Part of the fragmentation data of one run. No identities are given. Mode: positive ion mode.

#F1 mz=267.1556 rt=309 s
top [>50%] at m/z 267.155.
mid [5-20%] at m/z 209.089; 217.009; 250.152; 265.185; 251.207.
low [<5%] at m/z 125.098.

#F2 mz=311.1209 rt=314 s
top [>50%] at m/z 311.122.
high [20-50%] at m/z 292.184; 291.205; 295.229.
mid [5-20%] at m/z 309.242; 97.096; 227.173; 107.044; 163.083; 173.119; 208.136; 282.992; 183.112; 276.217.

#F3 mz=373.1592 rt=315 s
top [>50%] at m/z 373.164.
mid [5-20%] at m/z 230.064; 163.040; 149.064; 339.217; 163.081; 167.053; 259.122; 106.064; 163.109; 311.226; 331.194; 353.253; 255.115.

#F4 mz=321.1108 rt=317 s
top [>50%] at m/z 321.107.
mid [5-20%] at m/z 319.177; 261.103; 89.015; 160.983; 221.102; 319.315.
low [<5%] at m/z 199.139; 305.191; 285.143; 149.126; 259.148; 305.249; 303.209.

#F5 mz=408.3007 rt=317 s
top [>50%] at m/z 408.306.
mid [5-20%] at m/z 223.081; 249.154; 101.040; 105.031; 133.096; 385.160; 207.090; 406.247; 137.096; 137.129; 309.158; 372.233; 377.222.

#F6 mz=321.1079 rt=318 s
top [>50%] at m/z 321.110.
mid [5-20%] at m/z 319.306; 303.204; 319.204.
low [<5%] at m/z 287.163; 188.212; 241.119; 263.068; 267.230; 285.226; 153.039; 261.143; 263.124; 304.214.

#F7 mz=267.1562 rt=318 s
top [>50%] at m/z 267.154.
mid [5-20%] at m/z 249.195; 230.008; 166.086; 215.026; 245.030; 208.132; 265.176; 155.024; 173.017; 154.099; 249.152; 167.033; 245.141.

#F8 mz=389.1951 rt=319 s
top [>50%] at m/z 389.192.
mid [5-20%] at m/z 109.031; 369.215; 387.179; 341.142; 333.034; 124.091; 217.123; 107.035; 369.263; 269.144; 151.111; 275.082; 235.174.

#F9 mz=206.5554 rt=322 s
top [>50%] at m/z 105.034.
high [20-50%] at m/z 178.994.
mid [5-20%] at m/z 177.002; 195.049; 143.090; 120.913.

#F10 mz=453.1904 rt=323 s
top [>50%] at m/z 453.187.
mid [5-20%] at m/z 438.278; 149.053; 155.144; 355.190; 451.221; 178.996; 131.079; 150.058; 180.976; 102.139; 135.105; 264.149; 189.158.

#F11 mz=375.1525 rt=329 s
top [>50%] at m/z 149.059.
high [20-50%] at m/z 105.031; 150.066.
mid [5-20%] at m/z 163.043; 315.131; 155.108; 201.122; 176.100; 151.038; 163.067; 187.095; 259.173; 251.155; 211.123.

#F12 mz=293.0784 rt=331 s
top [>50%] at m/z 293.076.
mid [5-20%] at m/z 149.060; 221.143; 97.061.
low [<5%] at m/z 165.066; 137.081; 291.159; 111.119; 291.189; 187.108; 223.057; 111.080; 247.091; 291.286.

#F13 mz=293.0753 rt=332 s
top [>50%] at m/z 293.077.
mid [5-20%] at m/z 149.058; 105.036; 99.086.
low [<5%] at m/z 127.086; 275.196; 133.098; 231.157; 149.037; 291.149; 109.062; 249.094; 177.162; 268.083.

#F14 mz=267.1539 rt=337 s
top [>50%] at m/z 267.154.
mid [5-20%] at m/z 165.171; 179.049; 181.082; 139.067; 209.068; 241.050; 251.183; 205.161.

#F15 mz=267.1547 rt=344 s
top [>50%] at m/z 267.155.
high [20-50%] at m/z 251.200; 265.144.
mid [5-20%] at m/z 149.130; 95.082; 231.212; 249.124; 223.176; 207.103; 101.021; 141.094; 161.133; 209.120; 265.205.

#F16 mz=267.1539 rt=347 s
top [>50%] at m/z 267.155.
mid [5-20%] at m/z 251.204; 98.987; 197.011; 211.078; 215.176; 136.985; 98.062; 136.999; 206.163.
low [<5%] at m/z 105.040; 223.213; 242.905; 232.203.

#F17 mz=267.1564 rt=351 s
top [>50%] at m/z 267.154.
mid [5-20%] at m/z 249.130; 231.176; 125.143; 141.127; 249.199; 231.107; 207.107; 111.113; 233.192; 223.168; 233.134; 249.108; 98.984.

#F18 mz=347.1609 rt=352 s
top [>50%] at m/z 347.159.
mid [5-20%] at m/z 235.038; 291.095; 345.198; 345.180.
low [<5%] at m/z 259.208; 188.135; 273.866; 200.123; 345.249; 163.080; 234.992; 308.073; 292.006.

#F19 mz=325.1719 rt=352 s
top [>50%] at m/z 213.048; 156.988.
high [20-50%] at m/z 269.114.
mid [5-20%] at m/z 270.113; 110.976; 307.257; 129.159; 181.053; 143.101; 105.073; 98.986; 84.036; 135.121; 212.076.

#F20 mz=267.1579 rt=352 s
top [>50%] at m/z 267.160.
mid [5-20%] at m/z 123.006; 212.181; 197.022; 205.204; 249.147; 251.172; 95.088; 178.998; 247.233; 231.156; 246.151.

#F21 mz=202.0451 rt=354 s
top [>50%] at m/z 202.049.
mid [5-20%] at m/z 185.015; 185.122; 175.150; 87.097; 87.023; 110.139.

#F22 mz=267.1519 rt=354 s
top [>50%] at m/z 267.152.
mid [5-20%] at m/z 249.218; 265.136; 124.123; 139.110; 249.152; 238.135; 209.140; 249.068; 249.131; 193.164; 98.981; 265.302.
low [<5%] at m/z 171.022.

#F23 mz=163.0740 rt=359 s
top [>50%] at m/z 163.072; 105.033.
mid [5-20%] at m/z 106.038.
low [<5%] at m/z 104.994.

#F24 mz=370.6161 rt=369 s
top [>50%] at m/z 163.073; 105.031.
high [20-50%] at m/z 368.142; 164.077.
mid [5-20%] at m/z 163.026; 254.012; 311.056; 212.983; 250.999; 306.254; 353.253; 106.035; 368.101; 279.141.

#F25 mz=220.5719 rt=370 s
top [>50%] at m/z 105.032; 163.074.
high [20-50%] at m/z 197.003.
mid [5-20%] at m/z 194.938; 166.000; 214.990; 204.093; 163.046; 164.089.

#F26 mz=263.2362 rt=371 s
top [>50%] at m/z 127.096; 245.202; 97.103; 245.233; 95.086; 246.242; 105.033; 113.078; 97.064.
high [20-50%] at m/z 133.084; 121.099; 147.117; 181.187; 246.222.

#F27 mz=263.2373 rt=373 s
top [>50%] at m/z 245.230; 105.039; 121.108; 109.104; 133.098; 246.206; 165.040; 155.110; 105.067.
high [20-50%] at m/z 126.099; 244.168; 245.051; 165.136; 220.206.

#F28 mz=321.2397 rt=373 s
top [>50%] at m/z 321.240.
mid [5-20%] at m/z 111.117; 151.092.
low [<5%] at m/z 303.204; 281.249; 319.224; 211.001; 249.094; 243.199; 245.216; 133.086; 303.225; 187.099; 263.231.

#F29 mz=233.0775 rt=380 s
top [>50%] at m/z 233.076.
low [<5%] at m/z 217.103.

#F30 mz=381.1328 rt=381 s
top [>50%] at m/z 379.147; 261.110.
high [20-50%] at m/z 379.075.
mid [5-20%] at m/z 262.074; 261.207; 80.053; 124.040; 341.204; 233.067; 342.191; 365.316; 343.226; 133.091; 197.033.

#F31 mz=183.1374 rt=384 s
top [>50%] at m/z 128.939; 165.131.

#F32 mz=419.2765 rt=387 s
top [>50%] at m/z 419.274.
mid [5-20%] at m/z 163.074.
low [<5%] at m/z 240.143; 105.033; 83.080; 127.017; 177.085; 277.043; 239.127; 89.051; 164.089; 394.736; 271.079; 335.182.

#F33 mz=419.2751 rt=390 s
top [>50%] at m/z 419.278.
high [20-50%] at m/z 163.076.
mid [5-20%] at m/z 163.045; 239.139; 417.378; 197.020; 141.015; 386.255; 199.074; 286.220; 271.090; 215.014; 271.052; 337.106.

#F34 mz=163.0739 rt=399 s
top [>50%] at m/z 163.070.
high [20-50%] at m/z 105.034.

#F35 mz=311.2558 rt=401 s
top [>50%] at m/z 311.252.
mid [5-20%] at m/z 265.252; 239.110; 165.130; 153.124; 197.108; 183.143.
low [<5%] at m/z 199.143; 201.164; 309.275; 293.242; 197.921; 179.160; 295.246.

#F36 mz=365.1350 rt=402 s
top [>50%] at m/z 365.133.
mid [5-20%] at m/z 145.082; 303.202; 325.186.
low [<5%] at m/z 201.149; 149.027; 304.205; 247.146; 89.023; 229.093; 303.156; 347.245; 157.092; 243.044.

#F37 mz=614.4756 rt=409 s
top [>50%] at m/z 614.475; 325.197.
high [20-50%] at m/z 597.460.
mid [5-20%] at m/z 326.200; 597.389; 133.088; 271.260; 243.077; 365.124; 598.450; 195.179; 177.106; 221.150; 311.253.

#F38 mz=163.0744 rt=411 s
top [>50%] at m/z 163.072.
high [20-50%] at m/z 105.032.

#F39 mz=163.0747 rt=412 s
top [>50%] at m/z 163.072; 105.033.
mid [5-20%] at m/z 86.059.

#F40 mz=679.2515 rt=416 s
top [>50%] at m/z 365.133; 337.103.
high [20-50%] at m/z 366.137; 677.482.
mid [5-20%] at m/z 338.108.
low [<5%] at m/z 366.079; 367.140; 249.089; 355.283; 367.120.

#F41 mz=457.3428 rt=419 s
top [>50%] at m/z 457.349.
low [<5%] at m/z 411.324; 287.254; 359.311; 211.181; 437.289; 281.246; 439.319; 229.213; 141.163; 203.187; 455.335; 455.380; 109.105.

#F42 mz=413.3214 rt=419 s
top [>50%] at m/z 413.320.
mid [5-20%] at m/z 411.346; 91.053; 291.163; 389.752.
low [<5%] at m/z 161.135; 201.150; 137.121; 177.131; 411.305; 411.267; 309.204; 121.103; 157.104.

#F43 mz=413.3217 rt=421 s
top [>50%] at m/z 413.327.
mid [5-20%] at m/z 395.370; 411.351.
low [<5%] at m/z 161.089; 201.156; 394.332; 247.128; 301.247; 235.160; 161.028; 159.100; 233.065; 359.147; 157.067.

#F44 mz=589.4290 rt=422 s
top [>50%] at m/z 589.427.
mid [5-20%] at m/z 409.348.
low [<5%] at m/z 429.373; 427.347; 323.374; 587.315; 293.208; 323.149; 587.414; 337.079; 257.137; 173.135; 227.053; 179.066.

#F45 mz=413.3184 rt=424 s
top [>50%] at m/z 413.321.
high [20-50%] at m/z 411.362.
mid [5-20%] at m/z 411.325; 171.118; 411.278; 395.362; 203.183; 397.263; 247.144; 329.215; 149.134; 394.365; 98.103; 121.086.

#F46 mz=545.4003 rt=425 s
top [>50%] at m/z 545.396.
high [20-50%] at m/z 337.106.
mid [5-20%] at m/z 233.069; 175.135; 338.115.
low [<5%] at m/z 176.138; 117.031; 233.170; 239.048; 543.273; 543.386; 333.195; 87.034; 175.118.

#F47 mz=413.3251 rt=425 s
top [>50%] at m/z 413.322.
high [20-50%] at m/z 411.363.
mid [5-20%] at m/z 275.283; 133.092; 393.264; 393.349; 99.082; 111.119; 184.111; 287.238.
low [<5%] at m/z 198.145; 227.172; 276.236; 167.090.

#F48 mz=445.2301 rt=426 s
top [>50%] at m/z 443.345; 355.210.
mid [5-20%] at m/z 225.070; 281.118; 356.221; 315.097; 187.114; 259.039; 343.161; 333.110; 233.075; 234.086; 355.174; 429.299.

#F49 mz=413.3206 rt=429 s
top [>50%] at m/z 413.323.
high [20-50%] at m/z 411.362.
mid [5-20%] at m/z 411.679; 394.313.
low [<5%] at m/z 147.115; 192.185; 249.228; 95.055; 261.123; 117.067; 159.106; 397.260; 400.240; 173.135.

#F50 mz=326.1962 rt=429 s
top [>50%] at m/z 326.192.
high [20-50%] at m/z 161.115; 291.276.
mid [5-20%] at m/z 175.136; 281.273; 109.106; 225.139; 193.991; 324.217; 195.018; 238.123; 125.135; 140.120; 289.165.

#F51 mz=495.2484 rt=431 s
top [>50%] at m/z 439.192.
high [20-50%] at m/z 493.327; 493.274; 383.136.
mid [5-20%] at m/z 384.128; 283.182; 261.221; 440.152; 403.293; 384.076; 440.191; 149.075; 328.056; 476.276.

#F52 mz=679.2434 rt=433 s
top [>50%] at m/z 365.135; 337.102.
high [20-50%] at m/z 677.477; 366.135.
mid [5-20%] at m/z 338.108; 365.064.
low [<5%] at m/z 367.144; 677.333; 677.251; 365.017; 169.091; 195.102; 367.116.

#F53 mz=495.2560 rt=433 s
top [>50%] at m/z 495.258.
high [20-50%] at m/z 493.330.
mid [5-20%] at m/z 383.132; 439.188; 440.189; 441.200; 439.153; 205.151; 271.269; 462.364; 493.265; 229.150; 479.403; 475.369.

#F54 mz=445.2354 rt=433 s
top [>50%] at m/z 445.230; 443.342.
mid [5-20%] at m/z 315.095; 183.071; 227.145; 260.036; 329.304; 389.177; 443.296; 365.155; 213.145; 239.065; 300.238; 175.099.

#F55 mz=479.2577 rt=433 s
top [>50%] at m/z 423.183; 477.339; 215.027; 432.365; 477.310; 93.074; 91.049; 95.082; 237.108; 477.220; 423.216; 405.186; 424.220; 335.194.

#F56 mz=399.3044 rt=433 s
top [>50%] at m/z 377.718; 355.277; 219.145; 288.278; 105.019; 189.097; 234.142; 365.308; 161.104; 379.317; 397.393; 193.191.
high [20-50%] at m/z 379.297; 369.157.

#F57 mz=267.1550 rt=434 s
top [>50%] at m/z 267.153.
mid [5-20%] at m/z 158.069; 249.198; 249.140; 265.134.

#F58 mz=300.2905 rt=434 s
top [>50%] at m/z 281.238.
high [20-50%] at m/z 175.126; 247.237; 85.103; 257.237; 199.093; 245.239; 193.143; 245.215.
mid [5-20%] at m/z 265.238; 257.011; 298.342; 97.081; 276.262.

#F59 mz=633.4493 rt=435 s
top [>50%] at m/z 633.453.
mid [5-20%] at m/z 631.417; 163.110.
low [<5%] at m/z 177.117; 174.951; 575.373; 249.156; 379.248; 415.322; 336.213; 387.329; 615.453; 215.184; 307.249.

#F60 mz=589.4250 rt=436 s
top [>50%] at m/z 589.429.
mid [5-20%] at m/z 411.358; 587.306.
low [<5%] at m/z 393.359; 277.205; 283.259; 295.197; 261.188; 429.355; 170.104; 304.303; 587.254; 279.232; 531.240.

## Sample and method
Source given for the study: environmental samples
Mass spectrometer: maXis
Study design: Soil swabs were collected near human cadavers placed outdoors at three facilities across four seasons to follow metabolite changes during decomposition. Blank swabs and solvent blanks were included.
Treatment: cadaver decomposition
Setting: temperate forest facility
Material: soil swab near human cadaver
Method: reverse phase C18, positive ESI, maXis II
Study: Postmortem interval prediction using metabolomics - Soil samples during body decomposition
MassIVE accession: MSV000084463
